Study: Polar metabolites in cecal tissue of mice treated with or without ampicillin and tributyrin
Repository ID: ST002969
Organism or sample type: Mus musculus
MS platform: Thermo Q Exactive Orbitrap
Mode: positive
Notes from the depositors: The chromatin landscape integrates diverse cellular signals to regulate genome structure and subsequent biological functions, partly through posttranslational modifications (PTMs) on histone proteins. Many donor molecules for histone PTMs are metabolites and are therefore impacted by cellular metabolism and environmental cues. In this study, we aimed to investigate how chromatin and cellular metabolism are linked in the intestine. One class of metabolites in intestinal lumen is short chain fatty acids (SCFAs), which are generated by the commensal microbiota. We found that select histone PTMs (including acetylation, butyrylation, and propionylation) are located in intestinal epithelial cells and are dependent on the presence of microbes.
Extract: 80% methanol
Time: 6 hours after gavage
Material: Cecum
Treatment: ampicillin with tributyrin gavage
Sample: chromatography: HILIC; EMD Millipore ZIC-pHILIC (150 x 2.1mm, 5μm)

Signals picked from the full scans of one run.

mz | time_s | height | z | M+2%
200.092 | 503 | 6.4e4 | - | -
180.102 | 503 | 6.4e4 | - | -
326.145 | 503 | 6.3e4 | - | -
178.086 | 503 | 6.1e4 | - | -
780.389 | 504 | 4.2e5 | 1 | 10
72.979 | 505 | 3.7e5 | - | -
128.070 | 505 | 2.0e5 | - | -
100.050 | 505 | 8.9e4 | - | -
324.155 | 505 | 5.6e4 | - | -
583.255 | 506 | 6.1e4 | 1 | -
495.239 | 506 | 5.8e4 | 1 | -
189.123 | 507 | 2.6e5 | - | -
217.118 | 507 | 1.7e5 | - | -
208.064 | 507 | 1.4e5 | - | -
269.161 | 507 | 1.3e5 | - | -
218.102 | 507 | 1.2e5 | - | -
159.113 | 507 | 1.1e5 | - | -
311.160 | 507 | 1.0e5 | - | -
146.027 | 507 | 7.4e4 | - | -
154.072 | 507 | 6.8e4 | - | -
269.107 | 507 | 5.8e4 | - | -
611.267 | 507 | 3.7e5 | 1 | 8
531.310 | 507 | 1.5e5 | 1 | -
661.139 | 507 | 9.8e4 | 1 | 9
226.180 | 509 | 1.0e5 | - | -
117.102 | 509 | 1.0e5 | - | -
256.166 | 509 | 7.6e4 | - | -
257.150 | 509 | 6.5e4 | - | -
166.072 | 511 | 3.8e5 | - | -
102.128 | 511 | 2.9e5 | - | -
119.090 | 511 | 2.8e5 | - | -
195.088 | 511 | 1.8e5 | - | -
203.103 | 511 | 1.3e5 | - | -
225.123 | 511 | 7.5e4 | - | -
81.017 | 511 | 6.5e4 | - | -
142.123 | 511 | 5.8e4 | - | -
541.075 | 511 | 5.1e5 | 1 | 8
525.101 | 511 | 4.4e5 | 1 | 6
656.183 | 511 | 8.1e4 | 1 | 13
191.111 | 513 | 1.6e5 | - | -
